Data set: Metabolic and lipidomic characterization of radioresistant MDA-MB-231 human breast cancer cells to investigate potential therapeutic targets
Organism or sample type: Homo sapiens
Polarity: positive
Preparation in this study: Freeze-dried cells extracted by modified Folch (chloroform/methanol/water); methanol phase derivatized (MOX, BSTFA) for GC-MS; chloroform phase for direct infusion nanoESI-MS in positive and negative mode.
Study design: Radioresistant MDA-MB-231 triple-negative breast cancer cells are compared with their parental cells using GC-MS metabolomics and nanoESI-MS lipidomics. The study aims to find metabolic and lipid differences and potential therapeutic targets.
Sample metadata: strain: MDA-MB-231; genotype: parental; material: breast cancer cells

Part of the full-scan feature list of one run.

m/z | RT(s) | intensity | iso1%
580.7 | 32 | 1.7e4 | -
805.6 | 32 | 2.5e4 | -
1087.9 | 32 | 2.2e4 | 47
641.1 | 32 | 2.1e4 | -
812.5 | 32 | 2.1e4 | -
685.2 | 32 | 2.1e4 | -
792.7 | 32 | 1.9e4 | -
607.9 | 32 | 1.9e4 | -
835.4 | 32 | 1.9e4 | 74
732.2 | 32 | 3.1e4 | 75
1071.6 | 32 | 1.9e4 | -
824.1 | 33 | 2.8e4 | -
896.1 | 33 | 2.6e4 | 54
811.0 | 33 | 2.1e4 | -
810.7 | 33 | 1.9e4 | -
828.5 | 33 | 1.9e4 | -
581.1 | 33 | 1.7e4 | -
785.0 | 33 | 2.8e4 | -
774.8 | 33 | 2.6e4 | -
1040.7 | 33 | 1.9e4 | -
645.1 | 33 | 1.7e4 | -
821.8 | 33 | 1.7e4 | -
1033.2 | 33 | 1.8e4 | -
778.3 | 33 | 1.7e4 | -
773.6 | 33 | 1.7e4 | -
593.3 | 33 | 2.4e4 | -
564.9 | 33 | 2.0e4 | -
648.6 | 33 | 1.8e4 | -
532.2 | 33 | 2.9e4 | -
808.6 | 33 | 2.7e4 | -
816.3 | 33 | 2.6e4 | -
704.5 | 33 | 2.5e4 | -
1015.4 | 33 | 1.8e4 | -
809.9 | 33 | 1.7e4 | -
825.1 | 33 | 2.6e4 | -
986.3 | 33 | 2.5e4 | 84
796.7 | 33 | 2.2e4 | -
776.1 | 33 | 2.0e4 | -
1168.0 | 33 | 1.9e4 | -
680.3 | 33 | 1.8e4 | -
1073.7 | 33 | 1.8e4 | 77
747.9 | 33 | 1.8e4 | -
687.5 | 33 | 1.7e4 | -
609.2 | 33 | 2.8e4 | -
579.3 | 33 | 2.3e4 | -
806.6 | 33 | 2.1e4 | -
807.1 | 33 | 2.1e4 | -
685.1 | 33 | 2.0e4 | -
676.0 | 33 | 1.8e4 | -
598.8 | 33 | 1.7e4 | -
656.7 | 33 | 1.7e4 | -
808.9 | 33 | 2.1e4 | -
834.9 | 33 | 2.0e4 | -
641.5 | 33 | 1.8e4 | -
1156.0 | 33 | 1.7e4 | -
1169.1 | 34 | 2.7e4 | -
768.5 | 34 | 2.3e4 | -
522.7 | 34 | 2.0e4 | -
835.7 | 34 | 1.8e4 | -
1035.9 | 34 | 1.7e4 | -
625.0 | 34 | 2.7e4 | -
985.3 | 34 | 2.7e4 | -
896.3 | 34 | 2.1e4 | -
626.7 | 34 | 1.9e4 | -
614.7 | 34 | 1.8e4 | -
744.4 | 34 | 1.7e4 | -
810.5 | 34 | 2.8e4 | -
1037.9 | 34 | 2.1e4 | -
1043.8 | 34 | 2.1e4 | 73
843.4 | 34 | 1.7e4 | -
1010.2 | 34 | 3.5e4 | -
1168.4 | 34 | 2.4e4 | -
703.5 | 34 | 2.1e4 | -
585.0 | 34 | 2.1e4 | -
825.8 | 34 | 1.9e4 | -
590.7 | 34 | 1.9e4 | -
780.7 | 34 | 1.8e4 | -
590.4 | 34 | 1.8e4 | -
1072.4 | 34 | 1.8e4 | -
746.7 | 34 | 2.7e4 | -
791.5 | 34 | 2.2e4 | -
748.4 | 34 | 2.2e4 | -
832.2 | 34 | 2.2e4 | -
824.3 | 34 | 2.1e4 | -
809.7 | 34 | 2.1e4 | -
1055.0 | 34 | 1.8e4 | 81
721.4 | 34 | 2.9e4 | 51
817.5 | 34 | 2.6e4 | -
1037.1 | 34 | 2.4e4 | -
1168.8 | 34 | 2.2e4 | -
985.6 | 34 | 2.1e4 | -
508.9 | 34 | 1.9e4 | -
706.7 | 34 | 1.8e4 | -
523.0 | 34 | 1.7e4 | -
585.1 | 34 | 2.4e4 | -
643.0 | 34 | 2.0e4 | -
625.5 | 34 | 1.9e4 | -
614.9 | 34 | 1.9e4 | -
590.7 | 34 | 1.8e4 | -
642.8 | 34 | 1.7e4 | -
769.5 | 34 | 1.7e4 | -
626.9 | 35 | 2.7e4 | -
563.5 | 35 | 2.6e4 | -
895.5 | 35 | 2.6e4 | -
799.1 | 35 | 2.2e4 | -
752.5 | 35 | 2.1e4 | -
622.6 | 35 | 2.0e4 | -
794.1 | 35 | 1.9e4 | -
1014.3 | 35 | 3.1e4 | -
630.9 | 35 | 1.9e4 | -
748.6 | 35 | 1.8e4 | -
612.9 | 35 | 2.8e4 | 53
834.4 | 35 | 2.8e4 | -
790.4 | 35 | 2.4e4 | -
822.4 | 35 | 2.0e4 | -
1039.1 | 35 | 1.8e4 | 91
562.6 | 35 | 1.8e4 | -
794.5 | 35 | 1.7e4 | -
734.5 | 35 | 3.2e4 | -
593.2 | 35 | 2.7e4 | -
508.6 | 35 | 2.7e4 | -
774.5 | 35 | 2.2e4 | -
532.4 | 35 | 2.2e4 | -
719.1 | 35 | 1.9e4 | -
565.2 | 35 | 1.9e4 | -
775.4 | 35 | 2.4e4 | -
810.7 | 35 | 2.3e4 | -
896.8 | 35 | 2.3e4 | -
1170.3 | 35 | 2.1e4 | -
747.4 | 35 | 2.1e4 | -
504.5 | 35 | 1.9e4 | -
590.8 | 35 | 1.9e4 | -
598.1 | 35 | 1.8e4 | -
639.6 | 35 | 1.7e4 | -
720.7 | 35 | 3.5e4 | 56
759.2 | 35 | 3.1e4 | -
576.3 | 35 | 2.4e4 | -
747.5 | 35 | 2.2e4 | -
944.1 | 35 | 1.8e4 | -
580.7 | 35 | 1.8e4 | -
719.5 | 35 | 2.0e4 | -
792.6 | 35 | 1.9e4 | -
735.5 | 35 | 1.9e4 | -
606.9 | 35 | 1.8e4 | -
686.9 | 35 | 1.8e4 | -
564.3 | 36 | 2.2e4 | -
798.3 | 36 | 2.1e4 | -
676.9 | 36 | 2.1e4 | -
641.3 | 36 | 1.9e4 | -
1041.5 | 36 | 1.7e4 | -
820.6 | 36 | 3.5e4 | -
815.0 | 36 | 2.9e4 | -
895.7 | 36 | 2.5e4 | -
811.6 | 36 | 2.0e4 | -
806.4 | 36 | 1.9e4 | -
772.6 | 36 | 1.9e4 | -
522.2 | 36 | 1.7e4 | -
1036.7 | 36 | 1.7e4 | -
758.1 | 36 | 2.3e4 | -
609.5 | 36 | 2.1e4 | -
823.1 | 36 | 1.9e4 | -
628.9 | 36 | 1.7e4 | -
782.6 | 36 | 2.8e4 | -
1036.1 | 36 | 2.5e4 | -
821.2 | 36 | 2.4e4 | -
718.5 | 36 | 2.4e4 | -
895.1 | 36 | 2.2e4 | -
748.5 | 36 | 2.1e4 | -
1015.3 | 36 | 1.9e4 | -
776.0 | 36 | 1.8e4 | -
1007.3 | 36 | 1.7e4 | -
789.4 | 36 | 3.5e4 | -
576.1 | 36 | 2.2e4 | -
762.9 | 36 | 1.9e4 | -
647.1 | 36 | 1.8e4 | -
762.5 | 36 | 3.1e4 | 39
1009.0 | 36 | 2.7e4 | -
783.6 | 36 | 2.5e4 | -
1071.3 | 36 | 1.9e4 | 95
782.6 | 36 | 2.9e4 | -
612.8 | 36 | 2.6e4 | -
817.4 | 36 | 2.4e4 | -
704.7 | 36 | 2.0e4 | -
1041.2 | 36 | 1.8e4 | 92
795.9 | 36 | 1.8e4 | -
812.5 | 36 | 1.7e4 | -
848.6 | 36 | 1.7e4 | 85
598.6 | 36 | 2.6e4 | -
576.7 | 36 | 2.4e4 | -
683.7 | 36 | 1.9e4 | -
780.4 | 36 | 1.8e4 | -
832.7 | 37 | 2.7e4 | -
640.4 | 37 | 1.8e4 | -
837.0 | 37 | 1.7e4 | -
579.1 | 37 | 2.8e4 | -
680.1 | 37 | 2.2e4 | -
792.5 | 37 | 1.9e4 | -
908.2 | 37 | 1.9e4 | -
1071.9 | 37 | 1.9e4 | -
642.4 | 37 | 1.8e4 | -
828.7 | 37 | 1.8e4 | -
1014.9 | 37 | 1.8e4 | -
816.7 | 37 | 3.3e4 | -
895.7 | 37 | 3.3e4 | -
1042.5 | 37 | 2.2e4 | -
796.8 | 37 | 2.0e4 | -
748.6 | 37 | 1.9e4 | -
775.6 | 37 | 2.3e4 | -
1033.6 | 37 | 1.9e4 | 86
776.5 | 37 | 1.9e4 | -
504.6 | 37 | 1.8e4 | -
578.5 | 37 | 3.4e4 | -
790.0 | 37 | 2.7e4 | -
833.0 | 37 | 2.7e4 | -
595.8 | 37 | 2.6e4 | -
615.1 | 37 | 2.3e4 | -
685.0 | 37 | 2.0e4 | 69
631.1 | 37 | 2.0e4 | -
632.9 | 37 | 1.7e4 | -
785.0 | 37 | 2.9e4 | -
833.0 | 37 | 2.5e4 | -
768.4 | 37 | 2.1e4 | -
641.4 | 37 | 1.8e4 | -
1130.4 | 37 | 1.8e4 | -
1027.6 | 37 | 1.8e4 | 77
720.0 | 37 | 2.3e4 | -
850.5 | 37 | 1.9e4 | -
684.1 | 37 | 1.9e4 | -
598.5 | 37 | 1.8e4 | 62
814.3 | 37 | 1.7e4 | -
1042.1 | 37 | 1.7e4 | -
833.9 | 37 | 2.9e4 | -
614.9 | 37 | 2.9e4 | 41
1015.4 | 37 | 2.4e4 | -
623.9 | 37 | 2.2e4 | -
782.1 | 37 | 2.1e4 | -
1037.6 | 37 | 2.0e4 | -
562.5 | 37 | 1.9e4 | -
678.3 | 37 | 1.8e4 | -
781.5 | 37 | 1.7e4 | -
612.1 | 38 | 2.7e4 | -
718.5 | 38 | 2.5e4 | -
784.2 | 38 | 2.4e4 | -
822.9 | 38 | 2.2e4 | -
808.4 | 38 | 2.1e4 | -
823.9 | 38 | 2.1e4 | -
687.2 | 38 | 1.9e4 | 59
675.5 | 38 | 1.8e4 | -
679.7 | 38 | 1.7e4 | -
733.7 | 38 | 3.4e4 | -
774.7 | 38 | 2.7e4 | -
808.5 | 38 | 2.5e4 | -
794.5 | 38 | 2.4e4 | -
799.5 | 38 | 2.2e4 | -
703.4 | 38 | 2.2e4 | -
806.6 | 38 | 1.8e4 | -
564.6 | 38 | 1.9e4 | 59
793.3 | 38 | 1.7e4 | -
817.3 | 38 | 3.3e4 | -
733.5 | 38 | 3.1e4 | -
896.2 | 38 | 2.6e4 | -
676.1 | 38 | 2.0e4 | -
749.4 | 38 | 1.7e4 | -
817.9 | 38 | 3.4e4 | -
805.1 | 38 | 3.3e4 | -
799.1 | 38 | 2.3e4 | -
562.7 | 38 | 2.1e4 | -
957.4 | 38 | 2.1e4 | -
813.6 | 38 | 1.9e4 | -
707.5 | 38 | 1.8e4 | -
627.6 | 38 | 1.8e4 | -
1058.8 | 38 | 1.7e4 | -
1036.4 | 38 | 3.1e4 | -
611.2 | 38 | 3.1e4 | -
563.5 | 38 | 2.3e4 | -
796.6 | 38 | 1.9e4 | -
564.2 | 38 | 1.9e4 | -
623.8 | 38 | 1.8e4 | -
987.3 | 38 | 1.7e4 | -
508.7 | 38 | 3.1e4 | 35
834.1 | 38 | 2.6e4 | 81
810.3 | 38 | 2.5e4 | -
834.3 | 38 | 2.1e4 | -
824.7 | 38 | 2.0e4 | -
522.1 | 38 | 1.9e4 | -
805.2 | 38 | 3.3e4 | -
896.6 | 38 | 2.1e4 | -
594.0 | 39 | 2.7e4 | -
1169.3 | 39 | 2.6e4 | -
614.0 | 39 | 2.2e4 | -
597.0 | 39 | 2.0e4 | -
795.6 | 39 | 2.0e4 | -
822.1 | 39 | 1.9e4 | -
628.0 | 39 | 1.9e4 | -
671.4 | 39 | 1.7e4 | -
754.5 | 39 | 1.7e4 | -
789.5 | 39 | 3.0e4 | -
783.8 | 39 | 2.3e4 | -
1169.5 | 39 | 2.3e4 | -
703.4 | 39 | 2.3e4 | -
704.5 | 39 | 2.2e4 | -
591.0 | 39 | 1.9e4 | -
794.7 | 39 | 1.8e4 | -
564.2 | 39 | 1.8e4 | -
484.8 | 39 | 1.7e4 | -
762.6 | 39 | 2.9e4 | -
623.2 | 39 | 2.2e4 | -
793.0 | 39 | 2.2e4 | -
591.9 | 39 | 1.8e4 | -
1036.0 | 39 | 1.7e4 | -
718.4 | 39 | 2.7e4 | -
790.5 | 39 | 2.5e4 | 73
730.5 | 39 | 1.9e4 | -
814.2 | 39 | 1.8e4 | -
776.4 | 39 | 1.8e4 | -
1035.5 | 39 | 1.7e4 | -
706.5 | 39 | 2.4e4 | 50
735.5 | 39 | 2.3e4 | -
798.5 | 39 | 2.0e4 | -
773.9 | 39 | 1.7e4 | -
746.5 | 39 | 3.1e4 | -
825.0 | 39 | 2.1e4 | -
1155.7 | 39 | 1.9e4 | -
795.9 | 39 | 1.9e4 | -
806.3 | 39 | 1.8e4 | -
1069.0 | 39 | 1.7e4 | -
592.8 | 39 | 3.2e4 | -
1014.7 | 39 | 2.4e4 | -
624.1 | 39 | 2.2e4 | -
806.0 | 39 | 2.1e4 | -
985.1 | 39 | 2.0e4 | -
766.4 | 39 | 2.0e4 | -
1034.6 | 39 | 2.0e4 | -
643.0 | 39 | 1.9e4 | -
1039.2 | 39 | 1.9e4 | -
575.8 | 39 | 1.8e4 | -
762.6 | 39 | 3.4e4 | -
721.3 | 39 | 2.9e4 | -
616.9 | 39 | 2.3e4 | -
826.0 | 39 | 2.1e4 | -
628.2 | 39 | 2.0e4 | -
640.3 | 39 | 1.9e4 | -
1044.0 | 39 | 1.8e4 | -
1059.5 | 39 | 1.7e4 | -
532.1 | 40 | 2.8e4 | -
795.3 | 40 | 2.6e4 | -
1156.8 | 40 | 2.5e4 | -
677.1 | 40 | 2.2e4 | -
896.2 | 40 | 2.2e4 | -
775.4 | 40 | 2.0e4 | -
680.1 | 40 | 1.9e4 | 60
626.9 | 40 | 2.9e4 | -
768.5 | 40 | 2.3e4 | -
823.3 | 40 | 2.3e4 | -
579.6 | 40 | 2.2e4 | -
1169.7 | 40 | 1.9e4 | -
598.4 | 40 | 1.8e4 | -
762.2 | 40 | 3.3e4 | -
585.1 | 40 | 2.7e4 | -
734.2 | 40 | 2.6e4 | -
719.8 | 40 | 2.2e4 | -
783.4 | 40 | 2.0e4 | -
1041.5 | 40 | 2.0e4 | -
807.3 | 40 | 1.9e4 | -
639.9 | 40 | 1.8e4 | -
792.1 | 40 | 1.8e4 | -
810.5 | 40 | 2.9e4 | 68
796.4 | 40 | 2.6e4 | -
590.8 | 40 | 1.8e4 | -
1073.6 | 40 | 1.8e4 | -
960.1 | 40 | 1.8e4 | -
508.9 | 40 | 1.7e4 | -
600.2 | 40 | 1.7e4 | -
611.6 | 40 | 3.1e4 | -
626.5 | 40 | 2.5e4 | -
1014.5 | 40 | 2.5e4 | 56
825.4 | 40 | 2.1e4 | -
1070.8 | 40 | 1.9e4 | -
837.1 | 40 | 1.8e4 | -
692.5 | 40 | 1.8e4 | 58
566.9 | 40 | 1.7e4 | -
757.6 | 40 | 1.7e4 | -
578.3 | 40 | 3.1e4 | -
1036.1 | 40 | 2.7e4 | -
576.4 | 40 | 2.6e4 | -
613.0 | 40 | 2.4e4 | -
812.6 | 40 | 2.3e4 | -
642.0 | 40 | 1.9e4 | -
1032.6 | 40 | 1.7e4 | -
1014.1 | 40 | 3.4e4 | -
792.4 | 40 | 2.4e4 | -
746.9 | 40 | 2.2e4 | 70
825.6 | 40 | 1.9e4 | -
773.4 | 40 | 1.8e4 | -
826.5 | 40 | 1.8e4 | -
766.5 | 40 | 1.7e4 | -
763.5 | 40 | 1.7e4 | -
733.8 | 40 | 2.5e4 | -
772.7 | 40 | 2.1e4 | 60
1071.6 | 40 | 2.0e4 | 77
